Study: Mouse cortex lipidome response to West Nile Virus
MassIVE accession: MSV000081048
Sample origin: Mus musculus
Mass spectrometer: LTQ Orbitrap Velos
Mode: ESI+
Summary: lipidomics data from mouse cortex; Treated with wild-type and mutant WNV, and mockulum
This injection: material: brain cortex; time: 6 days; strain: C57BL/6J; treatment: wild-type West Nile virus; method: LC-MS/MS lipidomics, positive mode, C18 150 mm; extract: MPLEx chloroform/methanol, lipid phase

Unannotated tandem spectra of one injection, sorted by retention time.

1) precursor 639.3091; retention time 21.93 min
393.0850=50,
394.0883=85,
395.0908=70,
526.1825=161,
527.1852=338,
582.2449=231,
583.2477=999,
639.3105=142

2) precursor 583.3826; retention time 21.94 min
147.1165=225,
148.1197=140,
163.0147=41,
239.0460=126,
240.0495=118,
241.0509=66,
337.0226=535,
338.0261=672,
339.0275=571,
393.0847=232,
394.0884=531,
395.0906=599,
415.0610=45,
470.1205=204,
471.1225=419,
526.1819=246,
527.1849=999

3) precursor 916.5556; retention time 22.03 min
184.0724=48,
393.0860=56,
525.1785=241,
581.2408=999,
637.3027=308

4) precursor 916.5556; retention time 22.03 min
498.2540=80,
637.3005=999,
711.4130=54,
768.4065=42,
858.5104=85,
898.5419=121

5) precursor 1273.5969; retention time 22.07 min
525.1340=136,
581.2272=429,
637.2665=999

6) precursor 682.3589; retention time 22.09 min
525.1788=176,
581.2408=999,
637.3029=479

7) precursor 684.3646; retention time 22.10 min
509.1243=41,
526.1802=81,
527.1791=122,
581.2336=70,
582.2454=329,
583.2473=999,
638.3019=67,
639.3096=555

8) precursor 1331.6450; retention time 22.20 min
432.6960=176,
492.1944=189,
507.8094=156,
541.0710=111,
563.1945=172,
751.5079=113,
857.8494=289,
873.9971=166,
912.2764=298,
999.2784=192,
1033.2410=394,
1069.6641=999,
1171.5911=160,
1267.1649=230,
1300.2498=657,
1304.1382=767

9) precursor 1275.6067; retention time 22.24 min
525.2410=211,
526.2750=102,
527.2672=55,
581.2390=264,
582.2396=292,
583.3160=205,
637.3519=543,
638.3004=999,
639.3695=644

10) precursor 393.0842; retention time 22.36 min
141.0696=49,
151.0151=66,
163.0152=102,
175.0151=68,
239.0463=80,
337.0230=999,
393.0852=559

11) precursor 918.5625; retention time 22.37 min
103.0587=51,
132.8433=53,
142.9391=56,
147.1043=69,
184.0729=781,
244.1987=54,
272.7025=54,
279.2352=56,
297.7932=51,
337.0224=108,
341.3032=133,
408.3438=61,
420.3802=59,
429.0632=64,
431.0425=59,
510.1432=60,
526.1844=204,
527.1859=133,
578.1650=54,
581.2378=559,
582.2462=999,
583.2473=845,
624.4417=60,
624.5377=66,
637.3018=94,
638.3061=321,
639.3145=301,
847.1425=66

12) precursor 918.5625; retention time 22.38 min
235.0151=145,
241.0370=168,
421.0999=204,
437.3140=243,
449.5234=67,
473.0123=232,
483.2408=414,
487.4732=68,
517.3705=399,
619.5282=193,
637.4420=364,
638.4193=662,
639.4570=346,
652.1934=634,
728.5183=492,
758.1885=640,
764.3811=267,
765.8826=558,
791.0687=191,
806.8608=392,
859.4752=515,
883.0322=999,
886.8759=155,
900.5009=855,
903.1722=323,
910.5667=559

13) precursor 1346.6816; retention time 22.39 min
324.3865=146,
350.2111=103,
353.1460=405,
485.2321=476,
630.0569=246,
666.6052=338,
711.3248=980,
1060.0685=443,
1143.1566=252,
1294.1039=999,
1322.1051=395

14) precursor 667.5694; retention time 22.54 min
152.0307=122,
187.1050=218,
189.1514=263,
193.1805=148,
209.1655=208,
312.1769=319,
330.8356=378,
337.2534=357,
342.8639=153,
347.2478=119,
365.2460=180,
368.2870=300,
368.9789=240,
371.6895=266,
383.0500=138,
384.2301=305,
402.2019=609,
412.2981=113,
436.4936=171,
443.2722=109,
481.4362=315,
543.3757=490,
544.4597=283,
547.3867=628,
556.3840=229,
570.4560=132,
573.9910=130,
584.4037=297,
587.5180=456,
608.3026=432,
609.7296=184,
611.6138=184,
639.6375=167,
649.5860=999,
650.4323=579,
660.4715=292

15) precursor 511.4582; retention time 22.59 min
230.1679=842,
247.0536=94,
254.9597=43,
265.2235=49,
292.2091=44,
312.3087=94,
341.2922=41,
351.2254=50,
380.9779=98,
404.9289=90,
421.2497=50,
425.4428=56,
431.6948=105,
436.0283=101,
437.3663=65,
450.1220=165,
451.2282=123,
455.2762=167,
466.5165=333,
467.2012=60,
469.1514=56,
475.5672=102,
483.4884=59,
493.3824=999

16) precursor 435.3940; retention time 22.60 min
154.0762=429,
171.0710=999,
417.4133=53,
418.3382=794

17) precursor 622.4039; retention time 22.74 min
184.0485=999,
339.9340=265,
341.3816=48,
353.2723=120,
354.1978=55,
355.2409=44,
356.1110=74,
356.8946=47,
443.3231=47,
468.1909=57,
552.2899=55,
562.4133=114,
563.5879=54,
566.2969=336,
579.1569=62,
604.3259=69,
605.5188=68

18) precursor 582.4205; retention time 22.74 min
147.1165=49,
239.0460=56,
337.0228=227,
338.0260=140,
393.0851=269,
394.0884=277,
469.1161=80,
470.1199=212,
525.1793=160,
526.1824=999

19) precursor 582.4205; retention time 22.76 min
524.4371=124,
525.2208=153,
526.1854=999,
527.1931=97

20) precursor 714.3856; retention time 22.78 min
181.0254=41,
283.1086=48,
313.1190=112,
369.1815=546,
557.2051=311,
613.2676=982,
669.3300=999

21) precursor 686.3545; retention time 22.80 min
184.0040=208,
237.0767=66,
266.0678=507,
285.1674=130,
343.9770=166,
356.3262=221,
364.0536=241,
395.1950=156,
420.1549=354,
458.1298=71,
527.3198=201,
531.4875=118,
545.4214=204,
546.6888=196,
558.5882=420,
563.4079=97,
569.3488=218,
588.5267=125,
599.2185=63,
606.6696=107,
643.1575=58,
667.3568=516,
668.4745=999,
675.0386=148

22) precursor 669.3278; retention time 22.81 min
147.1165=55,
175.0152=67,
181.0256=999,
182.0291=159,
189.0307=183,
190.0342=43,
227.0463=150,
228.0496=51,
239.0463=45,
241.0618=62,
245.0930=183,
246.0967=76,
257.0569=60,
283.1087=230,
284.1122=129,
313.1195=583,
314.1227=396,
369.1818=853,
370.1850=931,
501.1424=42,
502.1455=58,
557.2057=193,
558.2084=462,
613.2669=82,
614.2715=356

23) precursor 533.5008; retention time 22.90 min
231.1979=114,
267.2066=118,
272.0015=75,
274.1978=153,
313.2051=49,
350.3132=52,
386.1140=331,
415.2655=60,
420.8838=190,
431.3790=187,
432.2689=71,
446.2773=142,
465.5275=142,
473.3749=58,
477.3486=103,
483.5288=234,
501.4661=166,
515.4422=999,
516.4609=153

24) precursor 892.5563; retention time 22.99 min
184.0726=895,
256.2625=446,
257.2658=236,
258.2667=52,
393.0839=80,
487.2759=43,
525.1764=238,
581.2399=999,
635.2857=76,
636.2918=229,
637.2990=501,
709.4620=180,
767.5496=43,
769.3935=42

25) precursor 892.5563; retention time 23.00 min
256.2541=42,
373.3558=69,
556.4420=62,
559.1331=40,
563.4932=44,
635.4581=125,
636.3043=281,
637.2950=999,
692.4818=45,
709.4323=121,
720.4708=64,
724.6277=44,
747.7286=52,
751.0928=68,
751.7180=66,
756.6748=43,
768.5486=40,
769.6559=109,
786.5378=47,
789.4177=49,
805.4580=103,
821.7163=56,
833.5087=855,
834.3174=65,
843.5074=48,
846.6569=41,
849.5641=276,
856.5057=95,
863.6569=42,
872.5825=63,
873.5731=139,
874.6221=673,
890.9939=59

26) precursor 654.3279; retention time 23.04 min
416.1254=44,
513.4145=86,
556.5178=42,
636.5240=207,
637.3517=999

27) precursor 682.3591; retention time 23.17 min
184.0730=70,
393.0844=40,
525.1791=173,
581.2410=999,
637.3033=483

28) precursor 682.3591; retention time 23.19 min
242.0917=65,
267.8474=57,
289.0895=62,
291.1821=69,
332.3178=113,
388.1939=80,
392.3969=227,
442.2181=99,
444.1698=189,
450.1880=74,
507.4481=96,
511.4739=91,
513.2885=101,
533.5358=150,
535.4225=156,
541.4780=851,
543.4387=110,
557.1610=74,
558.3331=238,
574.7781=68,
581.2608=132,
582.4839=114,
584.5550=306,
586.1682=148,
598.1721=91,
602.2738=76,
610.5840=62,
623.3281=143,
625.5110=103,
638.4299=111,
639.4999=128,
649.6331=78,
651.3246=181,
656.3528=74,
663.4816=60,
664.5312=999

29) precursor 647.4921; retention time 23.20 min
183.9727=559,
184.9792=73,
194.1297=114,
281.9904=229,
291.1035=111,
317.3307=219,
342.3275=186,
350.2798=610,
354.2175=190,
364.1184=293,
368.0527=251,
370.2279=117,
381.0684=101,
392.3222=438,
393.2467=140,
405.3349=235,
409.3335=210,
447.5166=258,
457.4363=192,
462.2817=273,
464.3629=373,
477.4982=143,
488.3775=130,
504.6789=152,
506.5319=179,
507.4749=999,
519.3460=199,
520.4658=659,
524.3273=132,
557.3441=170,
597.4644=71,
604.3003=121,
606.0878=180,
616.5565=235,
627.1595=332,
630.7567=102

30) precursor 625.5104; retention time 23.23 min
138.9819=124,
185.0206=348,
285.9713=142,
313.3022=455,
341.4219=259,
358.1304=183,
359.1613=431,
359.9559=145,
369.2747=999,
395.4430=271,
419.4015=425,
433.3443=194,
438.3570=146,
447.4819=344,
451.3865=397,
455.3849=273,
469.3145=227,
472.2753=227,
488.3623=167,
497.4326=821,
498.4711=186,
501.3083=110,
503.4706=227,
510.3369=179,
527.4048=116,
528.5129=359,
533.4080=142,
541.1830=140,
564.3462=273,
569.3792=115,
575.2988=311,
583.3176=242,
607.5604=403,
608.6645=383,
612.3863=162,
613.8958=128

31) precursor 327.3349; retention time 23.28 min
105.1364=131,
171.0833=272,
179.2228=399,
197.0796=295,
217.0509=87,
239.0463=263,
248.2584=435,
250.7291=678,
266.2149=149,
271.2468=314,
283.3341=289,
285.1218=314,
309.2532=999,
310.3831=698

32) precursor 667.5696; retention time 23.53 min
164.9659=79,
184.0581=143,
222.9557=46,
278.2136=81,
298.2784=76,
337.0362=195,
342.1851=70,
355.3023=163,
371.2417=185,
383.0524=110,
416.1891=144,
443.2736=129,
507.3406=214,
535.1731=93,
547.3466=260,
570.4914=63,
606.0670=86,
607.0831=733,
623.8000=128,
624.4471=212,
649.3809=999,
650.2911=132

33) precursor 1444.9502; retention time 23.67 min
494.4965=71,
511.0179=69,
619.0735=396,
656.7983=262,
686.9656=110,
756.5280=119,
769.6012=195,
820.1442=267,
821.3429=297,
942.5637=310,
963.4601=425,
1030.6257=490,
1072.7667=142,
1103.0909=130,
1117.4956=999,
1118.1667=377,
1161.7512=191,
1162.7334=196,
1181.6924=123,
1199.8214=121,
1260.8600=403,
1270.1785=74,
1296.0881=197,
1296.9271=105,
1298.0629=76,
1329.9323=84,
1358.1772=187,
1358.9196=212,
1359.8241=233,
1375.2061=296,
1383.7567=142,
1384.9183=218,
1385.8024=229,
1401.7554=174,
1427.6128=339

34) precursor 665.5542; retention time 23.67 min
184.0727=999,
185.0765=142,
277.2150=62,
294.2418=120,
342.3082=45

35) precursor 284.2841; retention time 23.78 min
228.1434=41,
247.2425=52,
248.2654=82,
249.2044=505,
266.1704=164,
267.2033=999

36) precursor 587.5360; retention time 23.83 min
255.1187=55,
284.1456=48,
303.0251=46,
305.2189=78,
320.0662=146,
321.0945=121,
325.1948=53,
341.2853=411,
342.2769=642,
344.2026=46,
369.0504=54,
383.2161=84,
384.3177=78,
395.3479=284,
396.2383=494,
397.1063=69,
419.3441=47,
446.4951=139,
447.3748=285,
457.1844=71,
471.4696=96,
482.1933=56,
485.0515=51,
489.3181=199,
490.3120=99,
499.2898=47,
509.1708=56,
513.2601=113,
527.2440=246,
529.4283=93,
541.0787=102,
542.3625=474,
545.3743=146,
569.3667=999,
570.4092=412,
578.1157=170

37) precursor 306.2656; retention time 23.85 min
116.0396=25,
264.0945=29,
277.7590=30,
282.2747=44,
306.2660=999

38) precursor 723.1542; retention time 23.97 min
110.0050=60,
115.9585=56,
136.9389=49,
167.8881=53,
184.0725=999,
224.7683=63,
282.2747=74,
301.2515=767,
320.2914=52,
328.7312=53,
348.7682=55,
441.8844=81,
558.8940=59,
566.6693=59,
603.5345=96,
624.5809=56,
625.5217=112,
644.0167=58,
667.5289=58,
670.6713=50,
690.0807=65,
699.5142=55

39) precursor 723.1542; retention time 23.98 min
166.0050=73,
184.0647=243,
284.0397=85,
303.1948=110,
341.2980=94,
359.1566=86,
436.8444=151,
438.1396=73,
440.2271=93,
454.2060=176,
456.4442=89,
466.4117=111,
524.3021=152,
525.2804=77,
539.3497=109,
563.4641=125,
580.2108=117,
581.3484=605,
586.4514=92,
591.0966=75,
599.5458=143,
608.4507=122,
624.4780=999,
625.6477=224,
652.4016=182,
661.7800=222,
663.6316=155,
664.2704=74,
666.4730=794,
667.5621=273,
668.9999=106,
679.4486=196,
690.6218=92,
697.4626=141,
704.5471=955,
705.4473=657

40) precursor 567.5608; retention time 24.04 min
179.2334=134,
183.9642=89,
192.9623=153,
194.2005=67,
205.0331=98,
244.9708=64,
269.9478=68,
275.8088=212,
280.2838=80,
283.2259=345,
302.1513=72,
339.6592=289,
341.3636=721,
366.8750=233,
373.4141=228,
423.4128=327,
426.4598=877,
427.0899=155,
435.4982=72,
470.3427=223,
495.5784=935,
507.2979=262,
509.3406=241,
511.1542=219,
513.4269=193,
519.9586=168,
539.1757=160,
549.4211=999,
550.3699=634
